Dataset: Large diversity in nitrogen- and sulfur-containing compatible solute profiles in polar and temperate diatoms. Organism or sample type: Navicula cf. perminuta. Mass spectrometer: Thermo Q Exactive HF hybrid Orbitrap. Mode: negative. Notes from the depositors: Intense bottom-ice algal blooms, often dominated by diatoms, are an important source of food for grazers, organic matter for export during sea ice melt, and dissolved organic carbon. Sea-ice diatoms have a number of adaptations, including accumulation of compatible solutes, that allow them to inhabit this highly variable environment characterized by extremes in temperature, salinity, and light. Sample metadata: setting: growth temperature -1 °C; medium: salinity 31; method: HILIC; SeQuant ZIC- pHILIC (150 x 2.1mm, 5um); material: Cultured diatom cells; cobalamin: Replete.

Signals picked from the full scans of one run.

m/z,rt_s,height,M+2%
60.967,433,3.3e5,-
307.678,433,1.9e5,-
475.860,433,1.6e5,-
392.820,434,2.1e5,-
114.935,435,5.5e5,-
205.901,435,3.9e5,-
233.932,435,1.5e5,-
165.019,435,1.0e5,-
137.940,436,4.3e5,-
100.985,436,1.6e5,-
219.898,436,1.5e5,-
302.682,436,1.0e5,-
101.023,436,9.6e4,-
82.040,438,5.9e5,-
123.055,438,3.7e5,-
61.036,438,3.1e5,-
163.062,438,2.1e5,-
99.019,438,1.9e5,-
131.035,438,1.7e5,-
182.840,439,1.1e5,-
221.896,440,2.6e5,-
179.056,440,1.6e5,-
241.986,441,2.8e5,-
214.080,441,2.4e5,-
223.894,441,1.2e5,-
77.968,441,1.2e5,-
146.045,442,4.9e5,-
114.935,443,5.0e5,-
118.050,443,3.1e5,-
169.849,443,3.0e5,-
348.878,443,1.6e5,-
117.928,443,1.2e5,-
73.028,444,1.7e5,-
72.992,444,1.5e5,-
142.050,444,1.4e5,-
107.024,444,1.4e5,-
97.040,444,1.3e5,-
60.957,445,3.7e5,-
84.008,445,2.1e5,-
227.492,445,2.0e5,-
254.882,446,5.3e5,-
332.860,446,1.3e5,-
154.087,446,1.2e5,-
81.045,447,2.2e5,-
110.035,447,1.9e5,-
60.974,447,1.6e5,-
186.078,447,1.6e5,-
194.906,448,2.2e5,-
252.884,449,4.9e5,-
258.908,449,3.2e5,-
304.681,450,2.0e5,-
306.679,450,1.8e5,-
256.910,451,3.1e5,-
239.988,451,2.8e5,-
78.966,451,1.4e5,-
101.060,451,1.4e5,-
392.820,452,1.1e5,-
101.023,452,1.1e5,-
227.495,453,2.3e5,-
114.019,453,1.5e5,-
91.021,453,1.3e5,-
114.935,454,5.0e5,-
302.683,454,1.8e5,-
124.051,454,1.1e5,-
61.004,455,3.8e5,-
138.066,455,2.1e5,-
64.000,455,1.8e5,-
82.029,457,3.9e5,-
299.686,457,3.8e5,-
61.027,457,3.7e5,-
150.067,457,2.5e5,-
65.997,459,3.1e5,-
159.067,459,2.3e5,-
107.024,459,1.9e5,-
176.983,460,3.3e5,-
60.979,460,2.4e5,-
227.495,460,1.6e5,-
164.035,460,1.5e5,-
60.978,460,1.9e5,-
583.128,460,1.2e5,-
121.029,461,1.7e5,-
96.008,461,1.3e5,-
96.984,462,1.3e5,-
227.491,463,2.1e5,-
439.055,463,1.4e5,-
254.927,464,5.0e5,-
313.007,464,3.2e5,-
325.185,464,1.2e5,-
151.062,465,1.6e5,-
60.967,466,2.2e5,-
154.965,466,1.2e5,-
60.869,467,5.2e5,-
148.952,467,1.0e5,-
92.049,468,1.6e5,-
100.985,468,1.3e5,-
157.010,468,1.1e5,-
60.947,469,3.4e5,-
84.008,469,1.6e5,-
60.869,469,6.1e5,-
60.957,469,3.6e5,-
171.067,469,3.5e5,-
184.007,469,1.4e5,-
120.056,470,3.9e5,-
134.071,470,1.0e5,-
131.083,471,2.5e5,-
173.083,471,1.1e5,-
257.734,472,3.1e5,-
115.075,472,1.3e5,-
82.040,473,5.0e5,-
157.051,473,2.7e5,-
122.035,473,1.8e5,-
61.010,473,1.7e5,-
175.062,473,1.5e5,-
124.051,473,1.4e5,-
96.056,473,1.1e5,-
148.051,474,3.6e5,-
148.043,474,3.4e5,-
68.013,474,3.3e5,-
81.045,474,3.0e5,-
136.051,474,3.0e5,-
159.067,474,2.9e5,-
123.901,474,2.7e5,-
110.035,474,2.3e5,-
71.013,474,1.9e5,-
198.078,474,1.7e5,-
162.067,474,1.7e5,-
99.019,474,1.4e5,-
138.066,474,1.4e5,-
346.872,474,1.1e5,-
180.812,474,1.0e5,-
78.966,475,1.1e5,-
259.732,476,3.4e5,-
430.087,476,2.8e5,-
102.055,476,1.7e5,-
255.736,476,1.7e5,-
178.815,477,1.9e5,-
152.047,477,1.7e5,-
125.899,478,1.3e5,-
89.023,478,1.2e5,-
254.928,478,1.3e5,-
215.781,479,2.5e5,-
261.730,479,1.1e5,-
214.080,480,1.7e5,-
211.786,480,1.6e5,-
272.082,480,1.3e5,-
143.107,481,1.6e5,-
213.784,482,3.0e5,-
61.004,482,1.8e5,-
61.998,482,1.7e5,-
141.001,482,1.1e5,-
73.028,483,1.5e5,-
61.010,483,1.1e5,-
101.060,483,1.1e5,-
176.817,484,1.7e5,-
132.899,485,2.7e5,-
256.910,485,1.9e5,-
87.044,485,9.6e4,-
167.836,486,6.0e5,-
61.017,486,2.6e5,-
148.952,486,1.6e5,-
60.967,487,3.5e5,-
125.035,487,8.8e4,-
88.987,487,1.8e5,-
227.494,487,1.6e5,-
334.990,487,1.3e5,-
92.927,488,3.3e5,-
170.833,488,2.0e5,-
312.015,488,1.5e5,-
96.984,488,1.1e5,-
65.013,489,6.2e5,-
92.024,489,5.1e5,-
82.029,489,3.0e5,-
124.051,489,2.5e5,-
95.024,489,2.2e5,-
93.008,489,2.0e5,-
111.055,489,1.9e5,-
74.024,489,1.6e5,-
258.908,489,1.6e5,-
144.056,489,1.6e5,-
162.067,489,1.5e5,-
108.019,489,1.3e5,-
90.970,489,1.3e5,-
88.039,489,9.7e4,-
164.035,490,1.9e5,-
369.065,490,1.4e5,-
514.128,490,1.3e5,-
187.097,490,1.2e5,-
333.997,490,9.0e4,-
135.894,491,4.6e5,-
135.944,491,3.4e5,-
583.128,491,1.8e5,-
87.008,491,1.2e5,-
325.185,491,8.9e4,-
169.833,492,6.5e5,-
114.935,492,3.1e5,-
60.979,492,2.7e5,-
165.019,492,2.6e5,-
61.009,492,1.2e5,-
328.968,492,1.1e5,-
203.082,493,2.6e5,-
313.008,493,2.1e5,-
256.094,494,4.6e5,-
171.831,494,3.9e5,-
61.005,494,2.0e5,-
152.985,496,1.2e5,-
61.027,498,2.3e5,-
155.037,500,1.8e5,-
188.093,500,1.7e5,-
173.828,500,1.2e5,-
194.906,500,1.0e5,-
366.090,500,9.3e4,-
180.859,501,1.1e5,-
148.051,502,3.4e5,-
186.078,502,2.5e5,-
175.062,502,1.5e5,-
330.919,502,1.4e5,-
162.067,502,1.4e5,-
60.978,502,1.2e5,-
137.035,502,1.0e5,-
111.019,502,8.4e4,-
130.040,503,5.7e5,-
91.029,503,5.6e5,-
131.035,503,4.3e5,-
120.056,503,4.0e5,-
118.040,503,3.9e5,-
171.067,503,3.7e5,-
121.051,503,3.7e5,-
157.051,503,3.5e5,-
136.051,503,2.9e5,-
133.051,503,2.6e5,-
163.062,503,2.5e5,-
159.067,503,2.4e5,-
144.056,503,2.2e5,-
122.035,503,2.2e5,-
146.072,503,2.2e5,-
258.976,503,1.6e5,-
81.045,503,1.6e5,-
214.081,503,1.5e5,-
99.019,503,1.1e5,-
93.008,503,1.0e5,-
96.976,504,2.4e5,-
90.970,504,7.8e4,-
214.957,505,2.8e5,-
71.013,505,1.1e5,-
141.001,505,7.2e4,-
61.010,506,1.4e5,-
96.984,506,1.1e5,-
148.952,507,8.0e4,-
116.034,507,6.6e4,-
100.039,507,6.2e4,-
60.957,508,1.7e5,-
74.024,508,1.3e5,-
136.862,509,3.1e5,-
61.027,509,2.1e5,-
199.170,509,8.8e4,-
256.060,509,7.8e4,-
179.056,510,2.0e5,-
82.040,512,2.7e5,-
122.035,512,2.0e5,-
198.078,512,1.8e5,-
115.075,512,1.2e5,-
102.055,512,9.4e4,-
137.891,513,1.6e5,-
61.017,514,2.8e5,-
143.107,514,9.5e4,-
129.019,514,6.6e4,-
311.169,515,9.7e4,-
77.968,515,7.2e4,-
174.860,515,7.1e4,-
232.925,516,1.2e5,-
96.984,517,9.3e4,-
87.044,517,7.9e4,-
138.066,518,8.8e4,-
150.041,519,1.8e5,-
227.490,519,1.2e5,-
159.001,519,9.6e4,-
71.013,519,9.3e4,-
333.997,519,6.3e4,-
175.062,520,1.8e5,-
149.046,520,1.2e5,-
177.078,520,1.1e5,-
121.040,520,9.6e4,-
61.001,521,5.4e5,-
125.035,521,9.2e4,-
97.972,521,6.9e4,-
116.024,522,1.2e5,-
246.057,523,3.3e5,-
60.979,523,1.3e5,-
61.027,525,1.5e5,-
60.957,525,1.3e5,-
256.237,525,1.1e5,-
101.023,526,6.1e4,-
61.115,527,3.1e5,-
60.869,527,2.8e5,-
60.973,527,8.3e4,-
146.866,528,1.2e5,-
87.044,528,1.1e5,-
101.060,528,8.5e4,-
98.973,528,8.1e4,-
173.083,528,1.2e5,-
73.028,529,9.3e4,-
117.018,529,7.5e4,-
173.046,531,8.9e4,-
346.872,531,8.4e4,-
99.925,533,7.7e4,-
128.071,534,2.0e5,-
61.005,534,1.2e5,-
178.063,535,2.5e5,-
147.067,535,2.1e5,-
159.001,535,1.2e5,-
116.024,535,1.1e5,-
137.035,535,9.1e4,-
119.024,535,9.0e4,-
133.040,535,7.9e4,-
146.072,535,7.7e4,-
213.089,535,7.6e4,-
189.078,535,7.1e4,-
454.107,536,1.9e5,-
142.086,536,1.8e5,-
154.505,536,1.6e5,-
155.500,536,1.6e5,-
81.952,536,1.3e5,-
66.009,536,1.2e5,-
93.008,536,8.7e4,-
107.037,536,7.8e4,-
60.983,537,4.7e5,-
92.024,537,3.4e5,-
65.013,537,3.3e5,-
136.051,537,2.5e5,-
152.986,537,1.4e5,-
313.008,537,7.7e4,-
91.021,537,4.9e4,-
439.071,538,1.8e5,-
92.049,538,5.7e4,-
61.000,539,4.8e5,-
155.037,539,2.4e5,-
60.869,539,2.3e5,-
288.910,539,5.5e4,-
227.494,540,1.1e5,-
213.073,540,9.1e4,-
284.268,540,9.7e4,-
65.997,541,1.8e5,-
180.060,541,9.2e4,-
138.986,541,7.9e4,-
87.044,541,6.4e4,-
90.009,542,1.4e5,-
325.185,542,9.6e4,-
171.139,542,6.2e4,-
154.859,542,5.0e4,-
141.001,542,4.3e4,-
80.024,543,8.7e4,-
95.983,543,7.4e4,-
116.071,544,1.5e5,-
61.036,544,8.8e4,-
154.821,544,7.7e4,-
115.039,544,7.4e4,-
96.975,545,2.3e5,-
154.965,545,2.2e5,-
60.869,545,1.4e5,-
213.089,546,5.6e4,-
104.024,546,4.1e4,-
178.858,547,9.6e4,-
172.028,547,9.2e4,-
69.008,547,7.8e4,-
184.062,547,7.5e4,-
74.024,547,6.8e4,-
61.001,548,4.0e5,-
60.983,549,3.9e5,-
98.973,549,7.3e4,-
61.017,550,1.4e5,-
60.967,550,1.3e5,-
60.979,550,9.5e4,-
78.958,552,8.8e4,-
99.925,552,7.6e4,-
138.986,552,4.6e4,-
210.059,554,6.1e4,-
174.860,554,5.9e4,-
227.491,555,8.3e4,-
172.957,556,1.6e5,-
193.979,556,8.9e4,-
287.912,556,4.8e4,-
232.925,558,2.1e5,-
288.909,558,1.3e5,-
104.024,558,5.5e4,-
210.931,559,5.2e5,-
286.912,559,2.6e5,-
248.054,559,1.6e5,-
268.902,559,8.6e4,-
162.842,559,8.0e4,-
211.931,559,6.8e4,-
258.921,559,6.3e4,-
212.948,559,5.3e4,-
128.891,560,2.2e5,90
144.056,560,1.8e5,-
209.934,560,1.6e5,-
332.994,560,1.6e5,-
87.971,560,1.5e5,-
89.969,560,1.3e5,-
123.019,560,9.9e4,-
182.093,560,8.8e4,-
